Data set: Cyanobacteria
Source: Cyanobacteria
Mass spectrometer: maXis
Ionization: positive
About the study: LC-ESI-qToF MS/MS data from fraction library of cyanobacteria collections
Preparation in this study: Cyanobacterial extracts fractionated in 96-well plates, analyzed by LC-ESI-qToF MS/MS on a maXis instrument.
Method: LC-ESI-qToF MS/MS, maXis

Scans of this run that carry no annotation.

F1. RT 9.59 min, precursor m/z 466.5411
{463.7817, 100%}
{464.2823, 86%}
{463.2902, 62%}
{332.3184, 61%}
{226.9451, 48%}
{463.4187, 46%}
{403.7279, 41%}
{389.2870, 37%}
{265.9642, 36%}
{172.1100, 35%}
{186.0815, 33%}
{457.2866, 33%}
{463.3801, 33%}
{201.0845, 32%}
{297.1438, 31%}
{452.3629, 30%}

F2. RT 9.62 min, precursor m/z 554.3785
{554.3724, 100%}
{551.3539, 38%}
{552.3553, 20%}
{543.3824, 15%}
{543.8798, 12%}
{551.8188, 9%}
{417.2646, 8%}
{226.9519, 7%}
{509.3674, 7%}
{230.0893, 7%}
{438.2312, 7%}
{343.3108, 7%}
{177.1152, 7%}
{465.5165, 7%}
{49.0084, 6%}
{129.9815, 6%}
{265.1678, 6%}
{219.1284, 6%}

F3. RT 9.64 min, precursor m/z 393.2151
{350.2744, 100%}
{129.0210, 88%}
{191.0581, 80%}
{325.2092, 80%}
{311.1445, 77%}
{167.0318, 72%}
{110.9711, 68%}
{306.8902, 62%}
{391.1779, 57%}
{222.9749, 54%}

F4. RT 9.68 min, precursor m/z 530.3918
{521.3742, 100%}
{526.3090, 98%}
{521.8757, 85%}
{270.1380, 65%}
{193.1213, 64%}
{439.2350, 62%}
{226.9461, 61%}
{107.9662, 57%}
{477.3385, 56%}
{362.9319, 55%}
{329.2417, 54%}
{519.3553, 51%}
{133.0878, 49%}
{253.2849, 48%}
{380.7925, 46%}
{497.8167, 46%}
{456.2992, 45%}
{515.3083, 45%}

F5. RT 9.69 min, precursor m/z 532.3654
{532.3580, 100%}
{529.3101, 9%}
{529.4046, 8%}
{530.3798, 7%}
{529.9004, 7%}
{521.8542, 6%}
{530.8618, 6%}
{497.8166, 6%}
{166.0966, 6%}
{133.0878, 6%}
{463.2852, 6%}
{297.1536, 5%}
{315.1840, 5%}
{247.2072, 5%}
{265.1627, 5%}
{521.3710, 5%}
{330.2495, 5%}
{395.7336, 5%}

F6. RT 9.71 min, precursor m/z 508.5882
{508.5807, 100%}
{306.8920, 10%}
{336.2737, 9%}
{226.9491, 8%}
{377.2241, 7%}
{188.1067, 7%}
{351.1950, 6%}
{418.2891, 6%}
{349.1764, 6%}
{395.2309, 6%}
{449.7166, 6%}
{144.0788, 6%}
{306.1793, 6%}
{282.2065, 5%}
{133.0877, 5%}
{506.7737, 5%}
{395.8246, 5%}
{504.3169, 5%}

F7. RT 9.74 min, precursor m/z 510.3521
{508.5810, 100%}
{510.3451, 97%}
{507.3229, 25%}
{508.3335, 19%}
{507.7999, 12%}
{373.2140, 11%}
{499.8615, 10%}
{507.8660, 9%}
{232.1348, 8%}
{508.8098, 8%}
{226.9508, 8%}
{308.8954, 6%}
{373.7212, 5%}
{499.3505, 5%}
{253.2887, 5%}
{188.0935, 5%}
{319.2649, 5%}
{210.1078, 4%}

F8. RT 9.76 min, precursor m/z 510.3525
{508.5814, 100%}
{507.3335, 18%}
{507.8023, 10%}
{508.3277, 10%}
{507.2950, 8%}
{499.8654, 7%}
{507.8602, 7%}
{268.1831, 7%}
{232.1290, 6%}
{395.2401, 6%}
{374.8826, 5%}
{256.3007, 5%}
{253.9610, 5%}
{288.9203, 5%}
{343.1307, 5%}
{231.7865, 5%}
{279.2063, 5%}
{300.9684, 5%}

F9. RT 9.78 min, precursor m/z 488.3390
{488.3318, 100%}
{477.3615, 10%}
{485.2947, 7%}
{486.2925, 7%}
{351.1961, 6%}
{486.0972, 5%}
{486.5097, 5%}
{226.9511, 5%}
{264.8779, 5%}
{421.2497, 5%}
{358.2761, 5%}
{471.6985, 5%}
{483.2710, 5%}
{177.1108, 4%}
{402.7886, 4%}
{383.1501, 4%}
{485.7593, 4%}
{485.7940, 4%}

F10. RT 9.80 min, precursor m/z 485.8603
{485.8546, 100%}
{483.3593, 88%}
{483.2511, 87%}
{351.1981, 74%}
{270.1481, 69%}
{477.3314, 69%}
{377.2243, 67%}
{166.0891, 64%}
{210.1075, 62%}
{483.3085, 62%}
{478.3353, 60%}
{192.0691, 59%}
{481.8064, 56%}
{175.1035, 54%}
{261.1338, 49%}
{271.1467, 49%}
{422.2470, 49%}
{305.1564, 48%}

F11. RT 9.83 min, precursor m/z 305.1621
{303.1405, 100%}
{303.1157, 42%}
{220.7515, 39%}
{222.9422, 37%}
{160.1288, 30%}
{117.0914, 30%}
{130.0063, 28%}
{179.0735, 28%}
{186.1194, 28%}
{241.1506, 28%}
{260.0254, 27%}
{275.2753, 27%}
{238.9077, 25%}

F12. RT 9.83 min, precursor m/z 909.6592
{909.6486, 100%}
{226.9523, 25%}
{430.9038, 11%}
{702.8782, 11%}
{634.8615, 10%}
{365.9071, 10%}
{771.5047, 9%}
{906.6810, 9%}
{283.2842, 9%}
{358.1593, 9%}
{378.9193, 9%}
{741.8548, 9%}
{752.3484, 9%}
{410.8694, 8%}
{822.8192, 8%}
{836.7506, 8%}
{438.2683, 8%}
{770.8582, 8%}
